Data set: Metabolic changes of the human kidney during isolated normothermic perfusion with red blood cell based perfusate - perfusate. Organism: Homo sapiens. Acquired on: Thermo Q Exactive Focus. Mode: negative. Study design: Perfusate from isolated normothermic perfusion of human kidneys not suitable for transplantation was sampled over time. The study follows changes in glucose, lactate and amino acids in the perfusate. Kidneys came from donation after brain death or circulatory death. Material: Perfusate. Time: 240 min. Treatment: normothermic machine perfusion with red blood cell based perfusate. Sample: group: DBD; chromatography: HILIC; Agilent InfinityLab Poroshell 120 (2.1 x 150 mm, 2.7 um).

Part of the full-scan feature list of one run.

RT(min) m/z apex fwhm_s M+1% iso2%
21.20 234.872 3.1e4 164 - -
21.34 96.977 1.3e5 2 - -
21.38 96.977 1.4e5 2 - -
21.45 96.977 1.4e5 5 - -
21.46 237.871 3.1e4 165 - -
21.51 96.977 1.3e5 4 - -
21.52 76.970 1.5e5 44 - -
21.54 162.893 3.6e4 253 - -
21.56 308.060 1.1e5 203 - -
21.57 123.022 4.2e4 66 - -
21.59 96.977 1.4e5 3 - -
21.62 96.977 1.3e5 3 - -
21.74 96.977 1.3e5 6 - -
21.75 188.965 3.6e4 201 - -
21.81 336.898 5.9e4 160 - -
21.82 96.977 1.3e5 6 - -
21.95 96.977 1.3e5 3 - -
21.95 98.967 7.2e4 168 - -
21.97 316.890 5.5e4 152 - -
22.03 96.977 1.3e5 5 - -
22.03 404.014 6.1e4 141 - -
22.04 174.956 4.1e4 7 - -
22.05 118.005 3.9e4 178 - -
22.09 96.977 1.2e5 6 - -
22.10 141.011 3.3e4 5 - -
22.11 324.052 6.0e4 150 - -
22.14 76.970 1.3e5 5 - -
22.14 174.956 3.4e4 17 - -
22.17 171.831 3.6e4 102 - -
22.17 293.176 3.2e4 140 - -
22.19 257.239 3.8e4 132 - -
22.21 146.025 5.8e4 138 - -
22.23 96.977 1.2e5 6 - -
22.25 201.122 6.3e4 178 - -
22.31 118.927 8.2e4 222 - -
22.32 322.055 1.4e5 153 - -
22.32 96.977 1.3e5 14 - -
22.35 214.071 2.1e5 214 - -
22.35 468.029 5.3e4 157 - -
22.37 140.986 4.3e4 25 - -
22.38 171.139 1.2e5 631 - -
22.39 248.973 1.8e5 190 - -
22.39 81.046 9.9e4 119 - -
22.45 85.999 1.0e5 160 - -
22.46 275.935 3.7e4 115 - -
22.47 123.989 7.1e4 220 - -
22.48 134.973 8.7e4 148 - -
22.48 198.954 7.0e4 150 - -
22.48 206.163 2.9e4 133 - -
22.49 150.075 3.4e4 117 - -
22.52 114.934 1.2e5 242 - -
22.53 96.977 1.2e5 2 - -
22.53 134.080 3.0e4 116 - -
22.55 311.168 7.3e4 141 - -
22.55 169.834 6.8e4 101 - -
22.55 235.120 4.9e4 95 - -
22.55 258.921 4.3e4 98 - -
22.56 214.135 2.6e5 169 - -
22.56 145.077 1.1e5 150 - -
22.56 270.088 5.7e4 129 - -
22.61 96.977 1.1e5 5 - -
22.63 215.138 3.5e4 146 - -
22.64 164.091 4.0e4 107 - -
22.66 96.977 1.1e5 13 - -
22.66 87.045 7.0e4 179 - -
22.66 297.152 3.1e4 117 - -
22.67 135.895 1.2e5 99 - -
22.67 129.092 7.0e4 252 - -
22.67 228.205 3.2e4 126 - -
22.69 257.939 3.3e4 95 - -
22.69 167.836 6.2e4 107 - -
22.71 180.078 4.5e4 128 - -
22.71 209.129 3.5e4 95 - -
22.71 140.986 4.4e4 18 - -
22.71 319.152 3.9e4 86 - -
22.72 158.956 7.5e4 127 - -
22.72 245.895 3.5e4 85 - -
22.73 183.097 6.7e4 105 - -
22.73 357.937 4.5e4 64 - -
22.73 210.088 1.2e5 95 - -
22.73 148.096 8.1e4 141 - -
22.73 163.008 3.1e4 169 - -
22.74 151.051 1.6e5 138 - -
22.74 276.931 1.3e5 131 - -
22.74 243.899 8.7e4 85 - -
22.76 137.072 4.7e4 119 - -
22.77 325.184 7.3e4 144 - -
22.77 269.248 6.1e4 95 - -
22.77 394.867 3.6e4 63 - -
22.77 196.853 3.4e4 103 - -
22.79 111.020 9.8e4 191 - -
22.79 192.078 4.0e4 75 - -
22.79 194.939 3.2e4 116 - -
22.79 151.043 3.0e4 144 - -
22.80 172.088 9.0e4 157 - -
22.80 214.859 4.7e4 78 - -
22.80 294.831 3.0e4 82 - -
22.80 206.942 2.5e5 141 - -
22.80 187.107 1.9e5 170 - -
22.80 281.248 1.6e5 95 - -
